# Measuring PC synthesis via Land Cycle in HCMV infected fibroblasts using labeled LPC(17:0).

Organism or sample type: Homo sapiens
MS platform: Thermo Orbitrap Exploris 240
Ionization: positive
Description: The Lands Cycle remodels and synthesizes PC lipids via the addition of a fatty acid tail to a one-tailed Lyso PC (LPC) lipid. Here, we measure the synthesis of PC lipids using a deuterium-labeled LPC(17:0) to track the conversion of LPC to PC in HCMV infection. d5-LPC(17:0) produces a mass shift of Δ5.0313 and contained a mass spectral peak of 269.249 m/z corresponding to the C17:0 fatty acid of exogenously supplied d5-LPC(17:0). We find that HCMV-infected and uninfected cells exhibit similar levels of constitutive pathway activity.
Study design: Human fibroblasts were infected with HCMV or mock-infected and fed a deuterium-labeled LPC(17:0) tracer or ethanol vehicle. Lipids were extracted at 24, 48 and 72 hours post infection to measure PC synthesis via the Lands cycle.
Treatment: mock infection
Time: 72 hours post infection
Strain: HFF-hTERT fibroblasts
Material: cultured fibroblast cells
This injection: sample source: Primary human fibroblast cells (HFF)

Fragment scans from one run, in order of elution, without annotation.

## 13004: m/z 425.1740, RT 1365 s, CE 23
(425.1756 100%) | (392.3593 23%) | (202.0657 37%) | (127.1228 23%) | (119.8960 22%)

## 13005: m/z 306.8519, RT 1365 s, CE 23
(306.8521 82%) | (189.2546 15%) | (178.3152 17%) | (164.9205 100%) | (122.8837 16%) | (88.4070 15%) | (80.5778 15%) | (70.6703 14%) | (57.1735 15%) | (52.5734 15%)

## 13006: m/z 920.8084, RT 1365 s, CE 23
(686.0211 93%) | (617.4301 89%) | (561.2798 79%) | (308.8441 100%)

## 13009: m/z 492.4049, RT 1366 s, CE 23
(356.9212 89%) | (342.1492 92%) | (289.9117 86%) | (257.3061 86%) | (203.7696 100%) | (117.1574 91%)

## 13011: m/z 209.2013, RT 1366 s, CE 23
(209.2013 23%) | (135.0804 100%) | (63.0463 4%)

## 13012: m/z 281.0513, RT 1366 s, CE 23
(281.0511 100%) | (233.8532 54%) | (138.0433 55%) | (128.8495 58%) | (113.1532 68%) | (112.9944 52%) | (71.0801 53%) | (60.0179 61%)

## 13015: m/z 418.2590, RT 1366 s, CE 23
(230.1608 87%) | (142.8715 92%) | (126.7823 95%) | (123.8553 87%) | (117.4469 90%) | (106.6489 100%) | (67.5881 84%)

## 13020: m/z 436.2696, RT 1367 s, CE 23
(419.0958 98%) | (334.7030 100%) | (88.2481 98%) | (81.4360 85%) | (72.3166 88%) | (61.1901 81%) | (55.9042 88%)

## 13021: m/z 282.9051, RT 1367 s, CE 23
(187.7997 87%) | (182.8923 97%) | (174.1140 80%) | (52.0006 100%)

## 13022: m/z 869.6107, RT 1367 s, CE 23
(869.6102 62%) | (708.5424 100%) | (176.8267 33%) | (156.0042 34%) | (101.0121 36%)

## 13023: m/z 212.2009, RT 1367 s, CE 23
(212.2009 100%) | (204.2279 13%) | (153.8266 12%) | (120.8892 11%) | (108.0913 12%) | (102.1418 11%) | (74.0323 14%)

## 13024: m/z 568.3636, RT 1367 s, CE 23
(380.9710 100%) | (350.5977 88%) | (243.9523 94%) | (145.3955 83%) | (139.2673 80%) | (104.2495 78%) | (98.5157 87%) | (90.3268 97%)

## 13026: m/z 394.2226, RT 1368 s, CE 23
(260.7530 100%) | (209.1159 89%) | (86.8666 89%)

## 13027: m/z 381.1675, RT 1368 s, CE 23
(381.1671 100%) | (286.2969 5%) | (276.8096 4%) | (86.0393 4%)

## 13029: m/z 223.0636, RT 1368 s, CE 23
(223.0637 100%) | (200.8446 17%) | (181.0692 18%) | (163.9970 18%) | (75.9483 18%) | (66.8948 16%)

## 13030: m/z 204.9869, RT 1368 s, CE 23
(204.9870 100%) | (151.9349 12%) | (146.9090 15%) | (110.0431 15%) | (88.9783 13%) | (60.0120 17%)

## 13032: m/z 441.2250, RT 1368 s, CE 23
(441.2242 100%) | (336.5541 3%) | (130.5320 3%) | (121.6029 4%) | (79.3753 4%)

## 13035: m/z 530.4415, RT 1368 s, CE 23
(395.9567 85%) | (364.7491 78%) | (158.9893 83%) | (144.0276 100%) | (116.0229 96%) | (95.0816 79%)

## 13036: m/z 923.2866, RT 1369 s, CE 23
(923.2861 100%) | (676.0867 8%) | (628.2621 8%) | (511.6515 8%) | (507.0657 8%) | (284.1610 8%) | (178.9863 7%)

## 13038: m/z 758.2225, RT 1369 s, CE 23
(758.2263 7%) | (609.9003 5%) | (503.1075 53%) | (429.0884 62%) | (415.0367 38%) | (359.0287 34%) | (355.0697 42%) | (341.0181 9%) | (324.6960 4%) | (310.3284 4%) | (299.0616 100%) | (295.1046 9%) | (281.0513 30%) | (239.0953 22%) | (225.0435 11%) | (221.0846 16%) | (197.1075 5%) | (189.0475 5%) | (184.0736 5%) | (177.9630 4%) | (167.0556 9%) | (149.0452 12%) | (130.0206 4%) | (112.9625 4%) | (88.9780 5%)

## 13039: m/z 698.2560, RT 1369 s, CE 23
(369.1231 65%) | (295.1044 54%) | (239.8983 43%) | (239.0946 74%) | (221.0850 100%) | (211.9902 41%)

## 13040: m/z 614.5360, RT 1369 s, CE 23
(593.2453 49%) | (357.0675 94%) | (223.8841 59%) | (202.0889 100%) | (102.9610 51%)

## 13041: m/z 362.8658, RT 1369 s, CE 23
(343.3926 99%) | (312.5033 93%) | (126.5112 99%) | (92.5712 92%) | (71.1897 88%) | (66.2310 97%) | (66.2286 89%) | (59.6563 100%) | (56.5529 84%) | (53.5427 98%)

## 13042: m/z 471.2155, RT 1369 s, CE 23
(471.2139 100%) | (388.1375 26%) | (194.7982 21%) | (109.9998 21%) | (81.9650 20%) | (51.9274 21%)

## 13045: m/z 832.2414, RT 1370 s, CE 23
(722.1097 9%) | (675.8201 9%) | (503.1059 12%) | (429.0899 21%) | (415.0376 14%) | (373.0887 10%) | (359.0305 8%) | (355.0693 100%) | (318.9691 9%) | (317.9236 8%) | (299.0617 43%) | (281.0518 17%) | (239.0951 17%) | (221.0852 20%) | (140.1598 8%) | (103.1137 8%) | (88.9783 8%)

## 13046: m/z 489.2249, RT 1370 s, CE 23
(489.2245 100%) | (400.9815 6%) | (385.2904 6%) | (384.9909 5%) | (362.7682 5%) | (227.7902 6%) | (202.0889 11%) | (178.9294 6%) | (168.2134 5%) | (155.9799 7%) | (128.1719 5%) | (96.9109 6%) | (84.0191 6%)

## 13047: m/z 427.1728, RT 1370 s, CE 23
(427.1726 100%) | (385.1889 10%) | (224.9185 10%) | (80.8722 9%)

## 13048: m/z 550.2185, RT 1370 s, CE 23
(527.3364 95%) | (483.1015 94%) | (271.0612 99%) | (247.7438 86%) | (145.9217 100%) | (59.0663 91%)

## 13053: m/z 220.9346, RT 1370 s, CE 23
(177.0587 24%) | (168.1147 27%) | (90.9766 100%) | (72.0389 25%)

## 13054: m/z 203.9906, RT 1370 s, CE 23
(203.9906 100%) | (195.1503 16%) | (89.0397 15%) | (88.9783 16%) | (65.0881 17%) | (59.9084 16%)

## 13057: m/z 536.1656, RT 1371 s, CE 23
(503.1074 48%) | (415.0380 58%) | (299.0615 100%) | (281.0497 37%) | (256.9016 32%) | (136.1024 28%)

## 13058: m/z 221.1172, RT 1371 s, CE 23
(221.1170 100%) | (197.1562 7%) | (173.2033 7%) | (108.0370 7%) | (90.9767 34%) | (86.9291 7%)

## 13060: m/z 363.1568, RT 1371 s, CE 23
(363.1575 100%) | (294.8790 32%) | (279.7412 20%) | (274.2891 20%) | (233.0555 38%) | (168.8428 19%) | (93.0335 18%) | (57.9965 21%) | (55.0677 21%)

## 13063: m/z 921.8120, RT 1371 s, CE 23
(764.8904 92%) | (722.8759 85%) | (465.1016 79%) | (293.1070 100%) | (240.7458 83%) | (194.1085 98%) | (151.1765 80%)

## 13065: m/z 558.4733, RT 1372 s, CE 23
(526.7475 89%) | (311.6991 87%) | (303.3325 100%) | (150.8156 92%) | (145.0164 93%) | (124.8825 92%) | (77.9614 92%)

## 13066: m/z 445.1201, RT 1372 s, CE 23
(359.0269 86%) | (347.1904 86%) | (272.0606 74%) | (270.9014 100%) | (94.8610 71%) | (71.1057 66%)

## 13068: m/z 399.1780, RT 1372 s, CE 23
(399.1777 100%) | (264.7656 2%) | (262.0529 2%) | (124.1620 2%)

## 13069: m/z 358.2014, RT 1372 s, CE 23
(311.1086 96%) | (199.0319 100%) | (187.1184 98%) | (170.0954 89%) | (110.0963 87%) | (73.9543 87%) | (61.9672 97%)

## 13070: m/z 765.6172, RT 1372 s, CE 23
(562.9433 47%) | (452.4911 51%) | (416.0318 49%) | (408.4184 59%) | (184.0736 100%) | (171.1716 62%) | (145.0446 46%) | (88.9782 53%)

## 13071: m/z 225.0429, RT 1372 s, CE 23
(225.0428 100%) | (181.0892 49%)

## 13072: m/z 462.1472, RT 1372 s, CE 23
(330.0367 66%) | (223.9051 67%) | (203.1193 66%) | (202.0656 100%) | (105.9466 72%) | (83.0525 63%) | (54.9679 68%)

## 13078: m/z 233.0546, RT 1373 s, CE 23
(233.0548 100%) | (209.9447 16%) | (129.0300 13%) | (74.0941 15%)

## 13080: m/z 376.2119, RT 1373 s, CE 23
(160.0369 90%) | (108.9089 85%) | (97.6437 99%) | (88.1482 91%) | (82.4374 96%) | (72.4554 100%)

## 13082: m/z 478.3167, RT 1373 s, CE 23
(451.6472 80%) | (180.4123 74%) | (144.5710 100%) | (91.6700 78%) | (85.2046 79%) | (84.4050 98%) | (77.5032 88%) | (62.1437 85%)

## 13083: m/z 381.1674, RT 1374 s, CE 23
(236.2851 91%) | (83.5917 90%) | (79.6124 96%) | (69.8750 86%) | (62.0354 92%) | (58.0440 100%) | (56.3296 97%)

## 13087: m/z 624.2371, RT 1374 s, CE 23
(308.2523 58%) | (298.7008 59%) | (295.1031 100%) | (220.8019 64%) | (180.1973 59%) | (169.0493 58%)

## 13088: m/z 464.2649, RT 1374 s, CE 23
(308.1321 81%) | (253.8347 80%) | (205.9664 100%) | (180.0928 79%) | (171.8875 72%) | (149.1232 76%) | (73.0700 80%) | (52.9602 73%)

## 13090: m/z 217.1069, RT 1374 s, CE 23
(217.1061 100%) | (204.1815 21%) | (193.9605 20%) | (191.0664 21%) | (155.0701 44%) | (69.0230 18%)

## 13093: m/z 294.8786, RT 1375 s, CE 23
(265.5617 23%) | (237.5165 21%) | (227.2016 20%) | (164.9203 100%) | (133.3287 25%) | (102.2269 21%) | (64.7928 23%) | (63.9618 22%)

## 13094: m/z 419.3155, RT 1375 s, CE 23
(272.7328 98%) | (142.1328 86%) | (93.0612 100%) | (88.9781 100%) | (57.9088 95%)

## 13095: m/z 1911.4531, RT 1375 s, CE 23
(1617.6638 100%) | (993.6312 72%) | (773.2941 74%) | (763.1510 79%) | (724.0712 66%) | (558.5659 69%) | (316.8736 93%)
